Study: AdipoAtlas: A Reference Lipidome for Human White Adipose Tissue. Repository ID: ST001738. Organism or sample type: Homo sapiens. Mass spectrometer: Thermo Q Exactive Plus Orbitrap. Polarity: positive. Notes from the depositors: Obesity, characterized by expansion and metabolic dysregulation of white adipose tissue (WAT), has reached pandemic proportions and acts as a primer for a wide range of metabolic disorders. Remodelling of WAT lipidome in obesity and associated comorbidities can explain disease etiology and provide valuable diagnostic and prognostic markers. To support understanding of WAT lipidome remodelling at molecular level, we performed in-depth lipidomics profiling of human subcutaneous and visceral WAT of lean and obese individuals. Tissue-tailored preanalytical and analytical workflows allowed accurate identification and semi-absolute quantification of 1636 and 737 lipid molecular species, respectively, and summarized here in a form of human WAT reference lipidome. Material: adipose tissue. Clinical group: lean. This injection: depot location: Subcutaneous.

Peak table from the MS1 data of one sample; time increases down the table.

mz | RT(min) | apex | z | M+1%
337.273 | 18.68 | 2.2e6 | 1 | 25
214.084 | 18.68 | 1.5e6 | - | -
118.065 | 18.69 | 2.2e6 | - | -
177.055 | 18.69 | 2.2e6 | - | -
638.572 | 18.69 | 6.2e5 | - | -
620.532 | 18.69 | 5.4e5 | 1 | 31
594.517 | 18.70 | 6.2e5 | - | -
159.030 | 18.70 | 1.0e6 | - | -
159.011 | 18.72 | 2.0e6 | - | -
778.574 | 18.72 | 1.2e6 | - | -
103.956 | 18.73 | 1.0e6 | - | -
774.540 | 18.74 | 2.7e6 | 1 | 39
657.485 | 18.74 | 2.3e6 | - | -
537.488 | 18.74 | 1.7e6 | 1 | 34
572.525 | 18.74 | 1.6e6 | 1 | 45
796.522 | 18.74 | 5.6e5 | - | -
779.577 | 18.76 | 5.6e5 | - | -
214.084 | 18.77 | 1.4e6 | - | -
159.011 | 18.77 | 1.8e6 | - | -
768.588 | 18.78 | 2.4e6 | 1 | 46
184.073 | 18.78 | 1.1e6 | - | -
774.627 | 18.78 | 7.9e5 | - | -
722.596 | 18.78 | 7.6e5 | 1 | 23
743.576 | 18.78 | 5.7e5 | - | -
223.096 | 18.79 | 1.2e6 | - | -
102.092 | 18.81 | 2.9e6 | - | -
160.023 | 18.83 | 7.4e5 | - | -
177.055 | 18.85 | 2.3e6 | - | -
742.573 | 18.85 | 1.1e6 | - | -
758.221 | 18.85 | 8.8e5 | 1 | 68
796.621 | 18.86 | 5.6e6 | 1 | 50
588.532 | 18.86 | 8.5e5 | 1 | 45
149.023 | 18.87 | 2.2e6 | - | -
214.084 | 18.87 | 1.4e6 | - | -
215.096 | 18.87 | 5.3e5 | - | -
792.587 | 18.88 | 2.9e6 | 1 | 47
566.551 | 18.88 | 6.2e5 | 1 | 41
288.922 | 18.88 | 5.2e5 | - | -
159.011 | 18.90 | 2.2e6 | - | -
860.613 | 18.90 | 4.8e5 | 1 | 68
103.956 | 18.91 | 1.0e6 | - | -
102.092 | 18.92 | 3.0e6 | - | -
818.603 | 18.93 | 9.5e5 | 1 | 55
822.637 | 18.93 | 7.1e5 | 1 | 58
728.558 | 18.94 | 3.5e6 | - | -
838.631 | 18.94 | 2.9e6 | 1 | 57
125.986 | 18.94 | 9.7e5 | - | -
570.547 | 18.95 | 5.7e5 | 1 | 37
114.092 | 18.96 | 1.6e6 | - | -
103.956 | 18.96 | 8.7e5 | - | -
758.605 | 18.96 | 1.4e6 | 1 | 54
662.572 | 18.96 | 6.8e5 | 1 | 54
729.562 | 18.97 | 1.5e6 | - | -
667.527 | 18.97 | 1.2e6 | - | -
750.540 | 18.97 | 7.8e5 | - | -
605.584 | 18.98 | 1.0e6 | 1 | 46
577.480 | 18.99 | 1.8e6 | 1 | 41
184.073 | 18.99 | 1.1e6 | - | -
732.590 | 18.99 | 8.0e5 | - | -
603.496 | 19.00 | 4.2e6 | 1 | 38
630.514 | 19.00 | 7.1e5 | - | -
564.507 | 19.00 | 6.3e5 | - | -
159.011 | 19.02 | 2.1e6 | - | -
159.030 | 19.02 | 1.0e6 | - | -
598.540 | 19.03 | 3.1e6 | 1 | 37
619.470 | 19.03 | 8.1e5 | - | -
607.470 | 19.03 | 5.3e5 | - | -
177.055 | 19.04 | 2.3e6 | - | -
563.503 | 19.04 | 1.5e6 | - | -
158.154 | 19.04 | 8.5e5 | - | -
299.258 | 19.04 | 6.5e5 | - | -
772.621 | 19.05 | 4.2e6 | - | -
591.496 | 19.05 | 2.7e6 | 1 | 41
629.511 | 19.05 | 1.8e6 | - | -
624.556 | 19.05 | 1.5e6 | 1 | 38
901.637 | 19.05 | 8.7e5 | 1 | 45
836.614 | 19.05 | 6.6e5 | 1 | 71
146.980 | 19.06 | 3.4e6 | - | -
121.123 | 19.06 | 9.1e5 | - | -
968.709 | 19.06 | 6.4e5 | 1 | 68
214.095 | 19.08 | 1.1e6 | - | -
943.697 | 19.09 | 9.5e5 | - | -
814.631 | 19.11 | 4.6e6 | 1 | 54
942.694 | 19.11 | 1.4e6 | - | -
782.622 | 19.12 | 3.4e6 | - | -
159.011 | 19.13 | 2.0e6 | - | -
214.084 | 19.14 | 1.2e6 | - | -
849.606 | 19.15 | 8.1e5 | 1 | 58
177.055 | 19.16 | 2.4e6 | - | -
159.011 | 19.16 | 2.0e6 | - | -
783.625 | 19.16 | 7.3e5 | - | -
125.986 | 19.17 | 8.8e5 | - | -
214.084 | 19.18 | 1.5e6 | - | -
761.643 | 19.20 | 3.4e6 | 1 | 20
214.095 | 19.22 | 1.2e6 | - | -
796.108 | 19.22 | 7.2e5 | 1 | 46
159.011 | 19.22 | 1.9e6 | - | -
662.571 | 19.23 | 7.1e5 | - | -
177.055 | 19.24 | 2.2e6 | - | -
232.119 | 19.24 | 9.6e5 | - | -
754.574 | 19.24 | 9.5e5 | 1 | 45
158.154 | 19.25 | 8.2e5 | - | -
811.099 | 19.26 | 7.3e5 | - | -
852.569 | 19.27 | 5.2e5 | 1 | 55
809.116 | 19.27 | 4.9e5 | 2 | 99
184.073 | 19.28 | 2.2e6 | - | -
114.092 | 19.28 | 1.4e6 | - | -
548.504 | 19.28 | 9.4e5 | - | -
797.593 | 19.28 | 5.8e5 | - | -
807.634 | 19.28 | 4.0e6 | 1 | 51
746.569 | 19.28 | 2.7e6 | 1 | 47
784.582 | 19.28 | 2.0e6 | 1 | 56
667.527 | 19.28 | 5.3e5 | - | -
159.011 | 19.29 | 2.0e6 | - | -
878.585 | 19.30 | 2.5e6 | 1 | 56
184.073 | 19.30 | 1.7e6 | - | -
826.571 | 19.30 | 8.6e5 | 1 | 55
102.092 | 19.31 | 2.7e6 | - | -
768.551 | 19.31 | 6.5e5 | 1 | 44
141.000 | 19.34 | 4.9e6 | - | -
214.095 | 19.34 | 1.4e6 | - | -
102.092 | 19.36 | 2.0e6 | - | -
214.084 | 19.36 | 1.5e6 | - | -
618.545 | 19.36 | 1.1e6 | 1 | 41
149.023 | 19.37 | 2.2e6 | - | -
214.085 | 19.37 | 1.5e6 | - | -
223.096 | 19.37 | 1.3e6 | - | -
159.030 | 19.37 | 9.9e5 | - | -
623.501 | 19.40 | 1.4e6 | 1 | 43
644.561 | 19.40 | 5.6e5 | - | -
114.092 | 19.41 | 1.4e6 | - | -
649.516 | 19.41 | 7.6e5 | 1 | 45
574.489 | 19.41 | 5.8e5 | 1 | 18
311.258 | 19.42 | 8.1e5 | 1 | 22
226.951 | 19.44 | 1.6e6 | - | -
568.530 | 19.44 | 7.2e5 | - | -
160.023 | 19.44 | 7.1e5 | - | -
105.954 | 19.45 | 5.4e5 | - | -
177.055 | 19.46 | 2.6e6 | - | -
573.485 | 19.46 | 1.4e6 | - | -
159.011 | 19.47 | 2.1e6 | - | -
288.922 | 19.47 | 7.2e5 | - | -
660.504 | 19.53 | 8.7e5 | - | -
149.023 | 19.54 | 2.3e6 | - | -
214.084 | 19.54 | 1.4e6 | - | -
159.011 | 19.55 | 2.2e6 | - | -
118.065 | 19.55 | 2.0e6 | - | -
662.511 | 19.55 | 1.6e6 | - | -
214.095 | 19.55 | 1.5e6 | - | -
659.501 | 19.56 | 2.1e6 | - | -
780.589 | 19.56 | 1.5e6 | 1 | 46
1241.059 | 19.56 | 1.2e6 | - | -
831.694 | 19.56 | 7.6e5 | 1 | 53
1267.074 | 19.56 | 4.9e5 | 1 | 83
666.603 | 19.58 | 7.8e5 | - | -
114.092 | 19.59 | 1.4e6 | - | -
177.055 | 19.60 | 2.5e6 | - | -
608.551 | 19.60 | 1.3e6 | - | -
217.089 | 19.60 | 1.2e6 | - | -
612.582 | 19.60 | 6.1e5 | - | -
215.089 | 19.60 | 1.7e6 | - | -
343.302 | 19.60 | 9.2e5 | - | -
625.558 | 19.60 | 6.7e5 | 1 | 27
646.575 | 19.61 | 6.9e5 | 1 | 53
1238.049 | 19.62 | 1.2e6 | 1 | 85
1242.063 | 19.62 | 1.1e6 | 1 | 40
595.529 | 19.63 | 5.6e6 | 1 | 40
342.299 | 19.63 | 5.5e6 | - | -
621.545 | 19.63 | 2.0e6 | 1 | 42
624.555 | 19.63 | 1.6e6 | - | -
986.720 | 19.63 | 8.2e5 | 1 | 60
1214.040 | 19.63 | 7.7e5 | 1 | 58
1187.021 | 19.63 | 6.9e5 | 1 | 48
633.485 | 19.64 | 3.9e6 | - | -
662.571 | 19.64 | 3.3e6 | 1 | 38
1212.034 | 19.64 | 2.1e6 | - | -
594.545 | 19.64 | 1.6e6 | 1 | 35
667.527 | 19.64 | 1.4e6 | 1 | 41
569.514 | 19.64 | 8.1e5 | 1 | 43
663.514 | 19.64 | 7.7e5 | - | -
669.613 | 19.64 | 7.5e5 | 1 | 51
337.273 | 19.64 | 6.5e5 | 1 | 23
341.305 | 19.64 | 6.0e5 | 1 | 20
159.011 | 19.65 | 2.0e6 | - | -
685.498 | 19.65 | 1.1e6 | 1 | 42
141.000 | 19.66 | 4.8e6 | - | -
214.084 | 19.66 | 1.6e6 | - | -
141.000 | 19.68 | 4.4e6 | - | -
118.065 | 19.68 | 2.0e6 | - | -
1213.037 | 19.68 | 1.7e6 | - | -
634.488 | 19.69 | 1.8e6 | - | -
761.653 | 19.69 | 1.2e6 | - | -
552.571 | 19.69 | 5.2e5 | - | -
592.499 | 19.70 | 2.6e6 | 1 | 22
1186.018 | 19.70 | 8.8e5 | - | -
171.149 | 19.70 | 7.9e5 | - | -
825.684 | 19.70 | 6.4e5 | - | -
630.618 | 19.72 | 9.1e5 | - | -
141.000 | 19.73 | 4.5e6 | - | -
214.095 | 19.73 | 1.3e6 | - | -
223.096 | 19.73 | 1.3e6 | - | -
146.980 | 19.73 | 3.5e6 | - | -
664.587 | 19.73 | 1.3e6 | 1 | 42
762.656 | 19.73 | 6.7e5 | - | -
607.470 | 19.73 | 6.7e5 | - | -
640.588 | 19.73 | 6.3e5 | - | -
177.055 | 19.74 | 2.4e6 | - | -
160.023 | 19.76 | 8.1e5 | - | -
177.055 | 19.77 | 2.7e6 | - | -
832.240 | 19.77 | 6.8e5 | 1 | 62
774.656 | 19.78 | 2.8e6 | - | -
600.569 | 19.78 | 2.4e6 | 1 | 41
669.542 | 19.78 | 1.6e6 | 1 | 47
223.096 | 19.79 | 1.4e6 | - | -
159.011 | 19.79 | 2.2e6 | - | -
214.095 | 19.82 | 1.3e6 | - | -
214.084 | 19.83 | 1.8e6 | - | -
730.574 | 19.84 | 2.4e6 | - | -
795.634 | 19.84 | 1.6e6 | 1 | 49
775.659 | 19.84 | 8.1e5 | - | -
802.631 | 19.84 | 6.3e5 | 1 | 50
288.922 | 19.86 | 7.5e5 | - | -
141.000 | 19.87 | 4.7e6 | - | -
731.577 | 19.89 | 1.2e6 | - | -
801.674 | 19.89 | 7.8e5 | - | -
774.627 | 19.89 | 7.7e5 | 1 | 19
101.079 | 19.89 | 6.8e5 | - | -
752.556 | 19.89 | 6.6e5 | 1 | 47
795.607 | 19.89 | 5.9e5 | 1 | 21
850.668 | 19.89 | 5.4e5 | - | -
141.000 | 19.91 | 4.7e6 | - | -
149.023 | 19.91 | 2.5e6 | - | -
103.956 | 19.91 | 1.1e6 | - | -
626.572 | 19.92 | 9.4e5 | - | -
565.519 | 19.92 | 5.9e5 | 1 | 41
591.534 | 19.92 | 5.3e5 | - | -
226.951 | 19.94 | 1.8e6 | - | -
214.085 | 19.94 | 1.5e6 | - | -
223.096 | 19.94 | 1.4e6 | - | -
102.092 | 19.95 | 3.8e6 | - | -
668.595 | 19.95 | 3.6e6 | 1 | 47
800.671 | 19.95 | 3.3e6 | - | -
821.650 | 19.95 | 2.1e6 | 1 | 41
631.527 | 19.95 | 2.1e6 | 1 | 34
646.613 | 19.95 | 1.7e6 | 1 | 47
605.511 | 19.95 | 1.4e6 | 1 | 42
794.603 | 19.95 | 1.2e6 | - | -
628.602 | 19.95 | 8.3e5 | 1 | 40
600.556 | 19.95 | 6.5e5 | 1 | 40
684.569 | 19.95 | 5.4e5 | 1 | 41
177.055 | 19.96 | 2.7e6 | - | -
214.095 | 19.97 | 1.2e6 | - | -
746.605 | 19.98 | 8.6e5 | - | -
141.000 | 19.99 | 4.6e6 | - | -
159.011 | 19.99 | 2.2e6 | - | -
214.085 | 20.01 | 1.2e6 | - | -
223.096 | 20.02 | 1.3e6 | - | -
184.073 | 20.05 | 1.7e6 | - | -
146.980 | 20.06 | 3.1e6 | - | -
616.564 | 20.06 | 5.8e5 | 1 | 46
838.675 | 20.07 | 6.8e5 | - | -
594.582 | 20.07 | 6.3e5 | 1 | 41
170.066 | 20.07 | 5.4e5 | 1 | 14
223.096 | 20.08 | 1.3e6 | - | -
775.640 | 20.08 | 1.2e6 | 1 | 26
824.652 | 20.08 | 7.6e5 | 1 | 50
798.637 | 20.08 | 5.9e5 | 1 | 55
836.167 | 20.10 | 1.2e6 | 1 | 24
426.319 | 20.10 | 7.1e5 | - | -
214.095 | 20.11 | 1.1e6 | - | -
184.073 | 20.12 | 1.8e6 | - | -
851.639 | 20.12 | 1.5e6 | 1 | 51
903.653 | 20.13 | 3.2e6 | 1 | 51
774.636 | 20.13 | 2.1e6 | - | -
748.621 | 20.13 | 1.9e6 | 1 | 43
970.725 | 20.13 | 1.2e6 | 1 | 59
920.710 | 20.13 | 5.1e5 | 1 | 44
214.084 | 20.14 | 1.8e6 | - | -
971.640 | 20.14 | 4.9e5 | - | -
620.597 | 20.15 | 8.7e5 | 1 | 45
160.023 | 20.17 | 7.0e5 | - | -
642.579 | 20.19 | 6.3e5 | - | -
186.044 | 20.20 | 1.3e6 | - | -
832.663 | 20.20 | 8.3e5 | 1 | 43
766.655 | 20.20 | 5.4e5 | 1 | 72
121.123 | 20.22 | 1.1e6 | - | -
184.073 | 20.25 | 2.1e6 | - | -
159.011 | 20.26 | 2.1e6 | - | -
219.174 | 20.28 | 5.7e5 | - | -
104.107 | 20.28 | 5.3e5 | - | -
214.084 | 20.29 | 1.6e6 | - | -
592.603 | 20.29 | 5.1e5 | 1 | 45
102.092 | 20.31 | 3.8e6 | - | -
184.073 | 20.31 | 2.0e6 | 1 | 9
822.658 | 20.31 | 8.7e5 | 2 | 99
811.656 | 20.35 | 2.1e6 | - | -
816.647 | 20.35 | 1.4e6 | - | -
214.095 | 20.35 | 1.4e6 | 1 | 11
826.627 | 20.35 | 6.7e5 | 1 | 24
159.011 | 20.37 | 2.1e6 | - | -
810.152 | 20.37 | 9.6e5 | - | -
223.096 | 20.38 | 1.3e6 | - | -
827.699 | 20.40 | 2.1e6 | 1 | 59
508.545 | 20.40 | 6.2e5 | - | -
177.055 | 20.41 | 2.4e6 | - | -
877.637 | 20.41 | 2.4e6 | 1 | 49
184.073 | 20.41 | 2.1e6 | - | -
825.624 | 20.41 | 1.3e6 | - | -
806.647 | 20.41 | 9.1e5 | 1 | 49
817.650 | 20.41 | 8.1e5 | - | -
849.681 | 20.41 | 5.8e5 | 1 | 53
102.092 | 20.42 | 2.5e6 | - | -
214.084 | 20.42 | 1.8e6 | - | -
105.954 | 20.42 | 5.7e5 | - | -
223.096 | 20.44 | 1.3e6 | - | -
145.017 | 20.47 | 7.4e5 | - | -
177.055 | 20.49 | 2.7e6 | - | -
214.084 | 20.52 | 1.6e6 | - | -
184.073 | 20.54 | 1.2e6 | - | -
339.289 | 20.54 | 7.9e5 | 1 | 25
790.632 | 20.54 | 6.4e5 | 1 | 62
601.516 | 20.55 | 1.8e6 | 1 | 41
816.704 | 20.55 | 1.1e6 | - | -
141.000 | 20.56 | 5.1e6 | - | -
596.561 | 20.56 | 1.0e6 | - | -
575.501 | 20.57 | 6.4e5 | 1 | 51
815.699 | 20.59 | 1.9e6 | - | -
158.154 | 20.59 | 9.7e5 | - | -
687.532 | 20.60 | 4.8e5 | 1 | 50
214.095 | 20.61 | 1.2e6 | - | -
654.616 | 20.62 | 4.6e6 | 1 | 47
670.589 | 20.62 | 6.6e5 | 1 | 40
671.558 | 20.62 | 2.5e6 | 1 | 43
666.603 | 20.62 | 1.5e6 | 1 | 45
141.000 | 20.64 | 4.9e6 | - | -
159.011 | 20.65 | 2.3e6 | - | -
656.595 | 20.67 | 1.0e6 | 1 | 50
634.613 | 20.67 | 6.1e5 | 1 | 47
177.055 | 20.68 | 2.8e6 | - | -
125.986 | 20.68 | 1.2e6 | - | -
603.532 | 20.68 | 6.9e5 | 1 | 45
223.096 | 20.69 | 1.5e6 | - | -
214.084 | 20.72 | 1.7e6 | - | -
226.951 | 20.73 | 2.3e6 | - | -
605.550 | 20.74 | 3.1e6 | 1 | 43
661.516 | 20.74 | 2.4e6 | 1 | 40
614.572 | 20.74 | 1.7e6 | - | -
579.535 | 20.74 | 1.6e6 | 1 | 42
620.530 | 20.74 | 1.4e6 | 1 | 26
341.305 | 20.74 | 7.2e5 | 1 | 26
635.501 | 20.74 | 6.9e5 | - | -
577.517 | 20.74 | 5.0e5 | 1 | 40
159.030 | 20.75 | 1.1e6 | - | -
101.079 | 20.76 | 6.1e5 | - | -
619.527 | 20.77 | 3.9e6 | - | -
214.085 | 20.78 | 1.4e6 | - | -
615.575 | 20.78 | 7.3e5 | 1 | 24
141.000 | 20.79 | 4.8e6 | - | -
214.084 | 20.80 | 1.5e6 | - | -
628.600 | 20.81 | 4.5e6 | 1 | 43
146.980 | 20.81 | 3.3e6 | - | -
164.013 | 20.81 | 1.1e6 | - | -
644.574 | 20.81 | 6.1e5 | 1 | 53
166.011 | 20.81 | 5.6e5 | - | -
159.011 | 20.83 | 2.2e6 | - | -
177.055 | 20.84 | 2.8e6 | - | -
790.688 | 20.84 | 8.6e5 | 1 | 31
665.550 | 20.86 | 5.1e5 | 1 | 53
789.685 | 20.87 | 1.8e6 | - | -
820.663 | 20.87 | 7.2e5 | 1 | 43
811.667 | 20.87 | 7.0e5 | 1 | 46
670.610 | 20.89 | 4.3e6 | 1 | 45
648.629 | 20.89 | 2.4e6 | 1 | 55
125.986 | 20.89 | 1.1e6 | - | -
630.618 | 20.89 | 7.3e5 | - | -
184.073 | 20.89 | 6.0e5 | - | -
686.584 | 20.90 | 5.9e5 | - | -
141.000 | 20.91 | 4.7e6 | - | -
177.055 | 20.91 | 2.9e6 | - | -
160.023 | 20.91 | 7.8e5 | - | -
103.956 | 20.92 | 1.0e6 | - | -
672.617 | 20.93 | 5.0e5 | 1 | 14
803.690 | 20.95 | 1.8e6 | - | -
215.089 | 20.95 | 1.6e6 | - | -
823.666 | 20.96 | 4.5e6 | 1 | 52
891.653 | 20.96 | 1.1e6 | 1 | 51
540.293 | 20.96 | 5.7e5 | - | -
223.096 | 20.97 | 1.3e6 | - | -
102.092 | 21.03 | 3.1e6 | - | -
141.000 | 21.04 | 5.0e6 | - | -
177.055 | 21.04 | 3.0e6 | - | -
125.986 | 21.05 | 1.2e6 | - | -
114.092 | 21.07 | 1.8e6 | - | -
223.096 | 21.08 | 1.5e6 | - | -
682.598 | 21.11 | 8.7e5 | 1 | 43
644.595 | 21.12 | 3.6e6 | 1 | 46
622.613 | 21.12 | 1.7e6 | 1 | 46
687.553 | 21.12 | 6.2e5 | 1 | 43
660.569 | 21.12 | 5.3e5 | - | -
223.096 | 21.13 | 1.5e6 | - | -
